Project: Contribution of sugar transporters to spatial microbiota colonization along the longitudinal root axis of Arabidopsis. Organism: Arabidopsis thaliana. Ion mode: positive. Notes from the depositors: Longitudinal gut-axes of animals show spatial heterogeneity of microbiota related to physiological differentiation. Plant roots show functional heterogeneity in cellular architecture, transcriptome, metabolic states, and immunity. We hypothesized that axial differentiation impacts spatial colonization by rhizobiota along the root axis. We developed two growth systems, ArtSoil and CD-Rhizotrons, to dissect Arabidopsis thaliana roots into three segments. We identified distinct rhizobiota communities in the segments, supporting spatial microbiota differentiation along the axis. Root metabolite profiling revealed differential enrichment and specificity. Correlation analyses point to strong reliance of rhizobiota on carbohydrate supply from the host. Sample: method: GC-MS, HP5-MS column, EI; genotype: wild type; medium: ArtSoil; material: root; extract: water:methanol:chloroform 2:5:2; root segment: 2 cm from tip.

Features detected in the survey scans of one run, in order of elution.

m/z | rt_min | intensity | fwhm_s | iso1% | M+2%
271.122 | 18.99 | 8.9e3 | 2 | 26 | -
319.163 | 18.99 | 7.0e3 | 2 | 27 | -
103.058 | 18.99 | 6.2e3 | 2 | - | -
200.114 | 18.99 | 4.4e3 | 1 | - | -
331.160 | 18.99 | 4.0e3 | 2 | - | -
305.146 | 18.99 | 3.8e3 | 2 | - | -
100.077 | 18.99 | 3.6e3 | 2 | - | -
220.101 | 18.99 | 3.3e3 | 1 | - | -
229.111 | 18.99 | 3.3e3 | 2 | - | -
289.157 | 18.99 | 2.9e3 | 1 | - | -
204.103 | 18.99 | 1.3e4 | 2 | - | -
169.071 | 18.99 | 1.2e4 | 2 | 17 | -
243.125 | 18.99 | 9.2e3 | 2 | 26 | -
191.094 | 18.99 | 8.5e3 | 2 | 19 | -
189.079 | 18.99 | 7.6e3 | 2 | 19 | -
129.038 | 18.99 | 7.4e3 | 2 | - | -
205.106 | 18.99 | 5.4e3 | 3 | - | -
117.039 | 18.99 | 5.2e3 | 3 | - | -
133.017 | 18.99 | 4.9e3 | 2 | - | -
133.050 | 18.99 | 4.1e3 | 2 | - | -
157.071 | 18.99 | 3.8e3 | 3 | - | -
82.067 | 18.99 | 3.7e3 | 2 | - | -
184.082 | 18.99 | 3.4e3 | 1 | - | -
143.057 | 18.99 | 2.8e3 | 2 | - | -
103.021 | 18.99 | 2.6e3 | 2 | - | -
78.036 | 19.00 | 5.2e3 | 6 | - | -
327.976 | 19.01 | 3.6e3 | 2 | - | -
415.045 | 19.01 | 1.6e4 | 2 | 38 | 29
267.006 | 19.01 | 1.3e4 | 2 | 26 | 21
326.978 | 19.01 | 1.0e4 | 1 | - | -
369.128 | 19.01 | 9.4e3 | 2 | 36 | 27
577.134 | 19.01 | 8.0e3 | 2 | - | -
324.995 | 19.01 | 7.7e3 | 2 | - | -
265.030 | 19.01 | 6.0e3 | 2 | 25 | -
399.014 | 19.01 | 6.0e3 | 2 | - | -
460.963 | 19.01 | 5.1e3 | 2 | 43 | 33
279.076 | 19.01 | 4.5e3 | 2 | 31 | -
339.045 | 19.01 | 4.3e3 | 2 | - | -
489.067 | 19.01 | 4.0e3 | 2 | 44 | 34
579.134 | 19.01 | 3.6e3 | 2 | 39 | -
359.071 | 19.01 | 3.2e3 | 2 | - | -
225.050 | 19.01 | 3.0e3 | 2 | - | -
325.995 | 19.01 | 2.8e3 | 2 | - | -
248.993 | 19.01 | 2.5e3 | 2 | - | -
433.093 | 19.01 | 2.5e3 | 2 | - | -
295.108 | 19.01 | 2.0e4 | 2 | 28 | 19
400.994 | 19.01 | 1.2e4 | 2 | 42 | 27
578.135 | 19.01 | 5.0e3 | 2 | - | -
475.013 | 19.01 | 4.3e3 | 2 | - | -
534.983 | 19.01 | 3.6e3 | 2 | 56 | 32
458.982 | 19.01 | 3.6e3 | 2 | 41 | -
205.056 | 19.01 | 3.4e3 | 2 | - | -
299.073 | 19.01 | 3.0e3 | 2 | - | -
78.031 | 19.11 | 4.7e3 | 2 | - | -
217.099 | 19.13 | 4.8e3 | 5 | - | -
78.032 | 19.13 | 4.5e3 | 6 | - | -
361.171 | 19.16 | 5.2e3 | 2 | 26 | 17
204.102 | 19.16 | 6.8e3 | 4 | - | -
217.104 | 19.17 | 6.4e3 | 1 | - | -
331.159 | 19.17 | 3.0e3 | 2 | 35 | 23
183.085 | 19.17 | 2.6e3 | 1 | - | -
371.303 | 19.22 | 8.3e3 | 1 | 26 | 8
127.026 | 19.23 | 2.6e3 | 44 | - | -
78.034 | 19.23 | 4.8e3 | 3 | - | -
253.020 | 19.31 | 3.3e3 | 19 | - | -
361.175 | 19.34 | 5.0e3 | 2 | 37 | -
221.087 | 19.40 | 7.7e3 | 2 | 22 | 12
295.107 | 19.40 | 4.0e3 | 2 | 30 | 19
369.125 | 19.41 | 2.6e3 | 2 | - | -
78.032 | 19.44 | 4.7e3 | 14 | - | -
397.355 | 19.46 | 7.9e3 | 1 | 36 | -
129.040 | 19.46 | 6.5e3 | 2 | - | -
117.039 | 19.47 | 1.4e4 | 2 | 11 | 9
204.102 | 19.47 | 4.1e3 | 5 | - | -
412.379 | 19.47 | 2.5e3 | 2 | 38 | -
217.101 | 19.48 | 4.9e3 | 1 | - | -
217.096 | 19.48 | 4.4e3 | 2 | - | -
78.035 | 19.49 | 4.5e3 | 4 | - | -
217.094 | 19.53 | 3.1e3 | 1 | - | -
217.090 | 19.59 | 3.4e3 | 2 | - | -
78.031 | 19.61 | 4.3e3 | 2 | - | -
217.092 | 19.61 | 3.6e3 | 3 | - | -
78.033 | 19.63 | 4.6e3 | 10 | - | -
217.093 | 19.66 | 3.6e3 | 1 | - | -
217.092 | 19.70 | 3.2e3 | 2 | - | -
465.326 | 19.74 | 3.2e3 | 2 | 42 | 9
217.093 | 19.76 | 3.5e3 | 1 | - | -
151.039 | 19.84 | 2.3e4 | 2 | - | -
163.089 | 19.84 | 1.9e4 | 2 | 18 | -
115.053 | 19.84 | 9.7e3 | 2 | - | -
277.150 | 19.84 | 8.7e3 | 2 | - | -
132.045 | 19.84 | 8.3e3 | 2 | - | -
335.159 | 19.84 | 8.0e3 | 2 | 31 | -
154.080 | 19.84 | 7.9e3 | 2 | - | -
263.111 | 19.84 | 6.5e3 | 2 | - | -
87.027 | 19.84 | 6.0e3 | 2 | - | -
128.063 | 19.84 | 5.3e3 | 2 | - | -
449.212 | 19.84 | 5.3e3 | 2 | - | -
87.062 | 19.84 | 4.5e3 | 2 | - | -
269.107 | 19.84 | 3.2e3 | 1 | - | -
315.130 | 19.84 | 3.0e3 | 2 | - | -
292.134 | 19.84 | 2.3e4 | 2 | - | -
464.232 | 19.84 | 2.2e4 | 2 | 48 | 37
141.073 | 19.84 | 2.2e4 | 2 | - | -
163.091 | 19.84 | 2.1e4 | 2 | - | -
307.152 | 19.84 | 2.1e4 | 2 | 30 | 12
463.225 | 19.84 | 2.1e4 | 2 | - | -
127.059 | 19.84 | 2.1e4 | 2 | - | -
177.075 | 19.84 | 2.0e4 | 2 | 18 | -
374.181 | 19.84 | 1.9e4 | 2 | - | -
173.065 | 19.84 | 1.9e4 | 2 | 19 | -
142.080 | 19.84 | 1.9e4 | 2 | - | -
201.107 | 19.84 | 1.8e4 | 2 | - | -
318.152 | 19.84 | 1.7e4 | 2 | - | -
289.129 | 19.84 | 1.7e4 | 2 | - | -
373.174 | 19.84 | 1.7e4 | 2 | - | -
76.031 | 19.84 | 1.6e4 | 2 | - | -
242.115 | 19.84 | 1.6e4 | 2 | - | -
175.057 | 19.84 | 1.5e4 | 2 | 20 | -
156.078 | 19.84 | 1.4e4 | 2 | - | -
134.017 | 19.84 | 1.4e4 | 2 | - | -
145.068 | 19.84 | 1.4e4 | 2 | 18 | -
304.155 | 19.84 | 1.4e4 | 2 | - | -
91.058 | 19.84 | 1.3e4 | 2 | - | -
256.098 | 19.84 | 1.3e4 | 2 | - | -
116.034 | 19.84 | 1.3e4 | 2 | - | -
228.130 | 19.84 | 1.3e4 | 2 | - | -
134.049 | 19.84 | 1.3e4 | 2 | - | -
72.040 | 19.84 | 1.3e4 | 2 | - | -
265.112 | 19.84 | 1.2e4 | 2 | - | -
275.119 | 19.84 | 1.1e4 | 2 | - | -
377.169 | 19.84 | 1.1e4 | 2 | - | -
101.007 | 19.84 | 1.1e4 | 2 | - | -
140.066 | 19.84 | 1.1e4 | 2 | - | -
279.123 | 19.84 | 1.1e4 | 2 | - | -
367.168 | 19.84 | 1.0e4 | 2 | - | -
167.060 | 19.84 | 1.0e4 | 2 | - | -
209.034 | 19.84 | 1.0e4 | 2 | - | -
360.165 | 19.84 | 1.0e4 | 2 | - | -
239.064 | 19.84 | 9.9e3 | 2 | 29 | -
202.093 | 19.84 | 9.5e3 | 2 | - | -
83.016 | 19.84 | 9.2e3 | 2 | - | -
433.211 | 19.84 | 9.1e3 | 2 | 42 | -
161.083 | 19.84 | 9.0e3 | 2 | - | -
359.157 | 19.84 | 9.0e3 | 2 | - | -
83.049 | 19.84 | 8.6e3 | 2 | - | -
467.222 | 19.84 | 8.6e3 | 2 | 44 | 31
481.237 | 19.84 | 8.2e3 | 2 | 46 | 30
375.181 | 19.84 | 8.0e3 | 2 | - | -
102.049 | 19.84 | 8.0e3 | 2 | - | -
187.078 | 19.84 | 7.8e3 | 2 | - | -
234.108 | 19.84 | 7.5e3 | 2 | - | -
85.044 | 19.84 | 7.5e3 | 2 | - | -
119.001 | 19.84 | 7.0e3 | 2 | - | -
78.036 | 19.84 | 6.9e3 | 15 | - | -
381.180 | 19.84 | 6.8e3 | 2 | - | -
379.169 | 19.84 | 6.6e3 | 2 | - | -
97.033 | 19.84 | 6.6e3 | 2 | - | -
125.044 | 19.84 | 6.4e3 | 2 | - | -
182.076 | 19.84 | 6.3e3 | 2 | - | -
270.114 | 19.84 | 5.9e3 | 2 | - | -
378.173 | 19.84 | 5.8e3 | 2 | - | -
67.055 | 19.84 | 5.8e3 | 2 | - | -
290.133 | 19.84 | 5.8e3 | 2 | - | -
114.049 | 19.84 | 5.7e3 | 2 | - | -
393.182 | 19.84 | 5.5e3 | 2 | - | -
287.118 | 19.84 | 5.0e3 | 2 | - | -
310.131 | 19.84 | 5.0e3 | 2 | 54 | -
278.136 | 19.84 | 4.6e3 | 2 | - | -
301.134 | 19.84 | 4.5e3 | 2 | - | -
376.178 | 19.84 | 4.4e3 | 2 | - | -
194.092 | 19.84 | 4.4e3 | 2 | - | -
213.081 | 19.84 | 4.3e3 | 2 | - | -
70.034 | 19.84 | 4.1e3 | 1 | - | -
323.160 | 19.84 | 4.0e3 | 1 | - | -
211.077 | 19.84 | 3.9e3 | 2 | - | -
321.319 | 19.84 | 3.9e3 | 1 | - | -
284.124 | 19.84 | 3.9e3 | 1 | - | -
391.183 | 19.84 | 3.9e3 | 2 | - | -
71.022 | 19.84 | 3.6e3 | 2 | - | -
66.023 | 19.84 | 3.5e3 | 3 | - | -
288.124 | 19.84 | 3.3e3 | 2 | - | -
380.169 | 19.84 | 3.2e3 | 2 | - | -
60.033 | 19.84 | 3.2e3 | 2 | - | -
276.118 | 19.84 | 3.1e3 | 2 | - | -
88.035 | 19.84 | 3.1e3 | 2 | - | -
110.035 | 19.84 | 3.1e3 | 2 | - | -
382.180 | 19.84 | 3.1e3 | 2 | - | -
421.204 | 19.84 | 3.1e3 | 2 | - | -
372.133 | 19.84 | 3.0e3 | 1 | - | -
395.189 | 19.84 | 2.8e3 | 2 | - | -
195.078 | 19.84 | 2.8e3 | 2 | - | -
417.163 | 19.84 | 2.6e3 | 2 | - | -
475.224 | 19.84 | 2.6e3 | 2 | - | -
374.350 | 19.84 | 2.6e3 | 2 | - | -
100.031 | 19.84 | 2.5e3 | 2 | - | -
532.999 | 19.84 | 2.5e3 | 2 | - | -
723.323 | 19.84 | 2.5e3 | 2 | - | -
369.129 | 19.84 | 2.0e4 | 2 | - | -
208.038 | 19.84 | 1.4e4 | 2 | - | -
77.026 | 19.84 | 1.1e4 | 2 | - | -
99.029 | 19.84 | 1.1e4 | 2 | - | -
265.030 | 19.84 | 9.5e3 | 2 | 30 | -
61.014 | 19.84 | 8.1e3 | 2 | - | -
460.964 | 19.84 | 6.7e3 | 2 | - | -
339.049 | 19.84 | 6.6e3 | 2 | - | -
297.107 | 19.84 | 6.5e3 | 2 | - | -
433.093 | 19.84 | 6.2e3 | 2 | - | -
361.759 | 19.84 | 5.6e3 | 2 | - | -
225.055 | 19.84 | 5.5e3 | 2 | - | -
327.973 | 19.84 | 5.1e3 | 2 | - | -
284.055 | 19.84 | 5.1e3 | 2 | - | -
359.073 | 19.84 | 5.0e3 | 2 | - | -
565.277 | 19.84 | 4.9e3 | 2 | 49 | -
235.104 | 19.84 | 4.8e3 | 2 | - | -
458.982 | 19.84 | 4.6e3 | 2 | - | -
224.085 | 19.84 | 4.5e3 | 2 | - | -
325.995 | 19.84 | 4.2e3 | 2 | - | -
449.207 | 19.84 | 4.2e3 | 1 | - | -
99.061 | 19.84 | 4.1e3 | 1 | - | -
413.065 | 19.84 | 4.1e3 | 2 | - | -
301.131 | 19.84 | 4.0e3 | 2 | - | -
400.012 | 19.84 | 4.0e3 | 2 | - | -
248.995 | 19.84 | 3.9e3 | 2 | - | -
367.374 | 19.84 | 3.8e3 | 1 | - | -
197.073 | 19.84 | 3.8e3 | 2 | - | -
267.108 | 19.84 | 3.7e3 | 1 | - | -
461.964 | 19.84 | 3.5e3 | 2 | - | -
67.019 | 19.84 | 3.4e3 | 2 | - | -
476.016 | 19.84 | 3.3e3 | 1 | - | -
65.040 | 19.84 | 3.0e3 | 2 | - | -
384.974 | 19.84 | 2.9e3 | 1 | - | -
462.958 | 19.84 | 2.9e3 | 1 | - | -
82.076 | 19.84 | 2.8e3 | 2 | - | -
459.985 | 19.84 | 2.7e3 | 2 | - | -
266.112 | 19.84 | 2.7e3 | 2 | - | -
344.159 | 19.84 | 2.6e3 | 2 | - | -
414.064 | 19.84 | 2.5e3 | 1 | - | -
415.045 | 19.85 | 2.1e4 | 2 | 41 | 27
267.006 | 19.85 | 1.9e4 | 2 | 27 | 20
400.995 | 19.85 | 1.9e4 | 2 | 38 | 30
326.979 | 19.85 | 1.4e4 | 2 | - | -
324.995 | 19.85 | 1.1e4 | 2 | - | -
296.111 | 19.85 | 1.0e4 | 2 | - | -
370.129 | 19.85 | 8.7e3 | 2 | - | -
577.135 | 19.85 | 8.0e3 | 2 | 60 | 50
399.016 | 19.85 | 7.5e3 | 2 | - | -
475.015 | 19.85 | 6.3e3 | 2 | - | -
297.110 | 19.85 | 6.1e3 | 1 | - | -
489.067 | 19.85 | 6.0e3 | 2 | - | -
534.983 | 19.85 | 5.1e3 | 2 | 50 | 47
651.155 | 19.85 | 4.0e3 | 2 | - | -
490.065 | 19.85 | 3.4e3 | 2 | - | -
328.978 | 19.85 | 3.4e3 | 1 | - | -
652.158 | 19.85 | 3.1e3 | 1 | - | -
473.035 | 19.85 | 2.6e3 | 2 | - | -
197.070 | 19.86 | 3.6e3 | 2 | - | -
284.130 | 19.90 | 5.9e3 | 2 | 24 | 12
133.020 | 20.05 | 2.9e3 | 3 | - | -
327.030 | 20.05 | 2.6e3 | 4 | - | -
78.036 | 20.09 | 5.1e3 | 1 | - | -
133.021 | 20.09 | 2.8e3 | 2 | - | -
327.031 | 20.17 | 2.5e3 | 3 | - | -
133.017 | 20.19 | 3.1e3 | 8 | - | -
78.038 | 20.19 | 5.5e3 | 8 | - | -
221.086 | 20.23 | 6.0e3 | 2 | 20 | 16
295.107 | 20.23 | 3.7e3 | 2 | 27 | 19
369.127 | 20.23 | 2.9e3 | 2 | 36 | -
217.094 | 20.24 | 5.0e3 | 7 | - | -
327.025 | 20.24 | 2.8e3 | 1 | - | -
127.027 | 20.24 | 2.6e3 | 55 | - | -
133.021 | 20.25 | 2.8e3 | 2 | - | -
327.035 | 20.26 | 2.8e3 | 3 | - | -
327.028 | 20.28 | 2.8e3 | 3 | - | -
133.023 | 20.30 | 2.7e3 | 1 | - | -
133.017 | 20.33 | 3.2e3 | 8 | - | -
327.025 | 20.34 | 2.9e3 | 2 | - | -
399.335 | 20.34 | 2.8e3 | 2 | - | -
78.039 | 20.38 | 6.3e3 | 11 | - | -
327.027 | 20.39 | 3.2e3 | 4 | - | -
242.101 | 20.41 | 2.5e3 | 1 | - | -
355.079 | 20.42 | 2.6e3 | 2 | - | -
209.033 | 20.46 | 3.3e3 | 23 | - | -
185.120 | 20.46 | 7.7e3 | 2 | 14 | -
217.108 | 20.46 | 1.9e4 | 1 | 24 | 14
204.103 | 20.46 | 1.1e4 | 2 | - | -
169.071 | 20.46 | 1.0e4 | 2 | 17 | 7
271.121 | 20.46 | 9.3e3 | 2 | - | -
243.126 | 20.46 | 7.4e3 | 2 | 28 | -
331.161 | 20.46 | 6.4e3 | 2 | - | -
129.073 | 20.46 | 4.7e3 | 3 | - | -
129.039 | 20.46 | 4.3e3 | 2 | - | -
205.106 | 20.46 | 3.7e3 | 2 | - | -
71.086 | 20.46 | 3.0e3 | 2 | - | -
117.040 | 20.46 | 3.0e3 | 1 | - | -
332.162 | 20.46 | 2.5e3 | 2 | - | -
133.017 | 20.47 | 4.2e3 | 3 | - | -
319.160 | 20.47 | 4.2e3 | 2 | - | -
103.058 | 20.47 | 3.7e3 | 2 | - | -
189.079 | 20.47 | 3.0e3 | 2 | 22 | -
117.037 | 20.47 | 2.5e3 | 3 | - | -
327.030 | 20.49 | 3.4e3 | 2 | - | -
327.035 | 20.50 | 3.2e3 | 2 | - | -
133.021 | 20.52 | 3.5e3 | 3 | - | -
217.107 | 20.55 | 1.7e4 | 1 | - | -
494.229 | 20.55 | 5.7e3 | 2 | 36 | 21
169.070 | 20.55 | 4.8e3 | 2 | 19 | -
271.119 | 20.55 | 3.0e3 | 2 | - | -
243.124 | 20.55 | 2.5e3 | 2 | - | -
327.030 | 20.57 | 3.7e3 | 2 | - | -
117.038 | 20.60 | 1.4e4 | 1 | 10 | 8
361.172 | 20.60 | 9.4e3 | 2 | 39 | -
425.385 | 20.60 | 6.1e3 | 2 | 35 | -
129.039 | 20.60 | 6.6e3 | 2 | - | -
425.387 | 20.60 | 6.1e3 | 2 | 35 | -
218.108 | 20.60 | 2.8e3 | 5 | - | -
440.412 | 20.60 | 2.7e3 | 1 | 34 | -
217.104 | 20.61 | 9.3e3 | 3 | - | -
129.070 | 20.61 | 3.7e3 | 3 | - | -
205.102 | 20.61 | 3.2e3 | 3 | - | -
319.161 | 20.62 | 3.8e3 | 3 | 36 | -
400.994 | 20.62 | 1.1e4 | 2 | - | -
133.049 | 20.62 | 3.4e3 | 3 | - | -
295.107 | 20.63 | 2.2e4 | 2 | 31 | 18
267.007 | 20.63 | 1.4e4 | 2 | 24 | -
415.044 | 20.63 | 1.3e4 | 2 | 42 | 29
326.975 | 20.63 | 1.1e4 | 2 | - | -
208.037 | 20.63 | 1.0e4 | 4 | - | -
324.994 | 20.63 | 7.9e3 | 2 | 31 | -
327.033 | 20.63 | 6.0e3 | 4 | 31 | -
399.013 | 20.63 | 5.0e3 | 2 | - | -
133.017 | 20.63 | 3.7e3 | 10 | - | -
403.001 | 20.63 | 3.6e3 | 1 | 32 | -
489.066 | 20.63 | 3.4e3 | 2 | - | -
268.009 | 20.63 | 3.3e3 | 1 | - | -
299.073 | 20.63 | 3.1e3 | 4 | 26 | -
133.053 | 20.63 | 3.0e3 | 3 | - | -
207.162 | 20.63 | 2.5e3 | 3 | - | -
578.133 | 20.63 | 2.5e3 | 2 | - | -
369.127 | 20.63 | 1.3e4 | 2 | 38 | 24
265.028 | 20.63 | 7.2e3 | 2 | 25 | -
209.032 | 20.63 | 6.9e3 | 6 | - | -
401.992 | 20.63 | 4.5e3 | 2 | - | -
279.076 | 20.63 | 4.4e3 | 2 | - | -
339.045 | 20.63 | 4.3e3 | 2 | 36 | -
460.961 | 20.63 | 4.2e3 | 2 | 41 | 34
475.012 | 20.63 | 4.2e3 | 2 | 45 | -
577.135 | 20.63 | 3.8e3 | 2 | - | -
327.973 | 20.63 | 3.4e3 | 2 | - | -
205.057 | 20.63 | 3.4e3 | 2 | - | -
534.981 | 20.63 | 3.1e3 | 2 | 45 | 42
458.981 | 20.63 | 2.8e3 | 2 | - | -
145.087 | 20.63 | 2.7e3 | 2 | - | -
225.048 | 20.63 | 2.6e3 | 4 | 19 | 20
248.992 | 20.63 | 2.5e3 | 11 | 28 | -
191.012 | 20.63 | 4.0e3 | 2 | - | -
217.098 | 20.64 | 6.6e3 | 5 | - | -
205.103 | 20.73 | 2.7e3 | 3 | - | -
204.102 | 20.73 | 8.3e3 | 2 | - | -
361.172 | 20.73 | 7.8e3 | 2 | 30 | 16
217.100 | 20.74 | 8.4e3 | 3 | - | -
327.036 | 20.74 | 4.1e3 | 1 | - | -
133.016 | 20.74 | 3.6e3 | 2 | - | -
327.028 | 20.75 | 3.7e3 | 2 | - | -
327.031 | 20.76 | 3.6e3 | 2 | - | -
217.096 | 20.83 | 7.1e3 | 6 | - | -
361.173 | 20.83 | 5.2e3 | 3 | 34 | 21
133.016 | 20.86 | 3.7e3 | 3 | - | -
217.097 | 20.89 | 6.5e3 | 1 | - | -
327.030 | 20.92 | 4.0e3 | 8 | - | -
204.102 | 20.93 | 6.3e3 | 5 | - | -
127.027 | 20.93 | 2.6e3 | 41 | - | -
267.013 | 20.94 | 2.8e3 | 7 | - | -
217.106 | 20.96 | 1.5e4 | 2 | 22 | 12
361.173 | 20.96 | 1.2e4 | 2 | 32 | -
133.020 | 20.96 | 4.1e3 | 10 | - | -
169.070 | 20.96 | 3.3e3 | 2 | 16 | -
271.122 | 20.96 | 2.7e3 | 1 | - | -
327.031 | 20.98 | 4.4e3 | 1 | 36 | -
327.037 | 21.00 | 4.8e3 | 2 | - | -
221.088 | 21.00 | 6.1e3 | 2 | - | -
295.106 | 21.00 | 2.8e3 | 2 | - | -
331.068 | 21.02 | 2.9e3 | 24 | - | -
361.173 | 21.07 | 1.4e4 | 2 | 35 | 18
271.121 | 21.07 | 3.4e3 | 2 | - | -
129.072 | 21.07 | 2.8e3 | 10 | - | -
217.107 | 21.07 | 1.7e4 | 1 | 20 | 9
191.093 | 21.07 | 2.9e3 | 8 | - | -
169.070 | 21.07 | 3.6e3 | 3 | - | -
133.017 | 21.08 | 4.4e3 | 6 | - | -
133.020 | 21.10 | 4.1e3 | 2 | - | -
192.999 | 21.14 | 2.5e3 | 4 | - | -
133.017 | 21.17 | 4.3e3 | 2 | - | -
327.030 | 21.23 | 5.3e3 | 3 | - | -
217.098 | 21.23 | 8.5e3 | 5 | - | -
192.996 | 21.23 | 2.7e3 | 6 | - | -
133.017 | 21.24 | 4.5e3 | 2 | - | -
133.020 | 21.26 | 4.6e3 | 3 | - | -
327.036 | 21.28 | 5.6e3 | 4 | - | -
192.995 | 21.29 | 2.7e3 | 2 | - | -
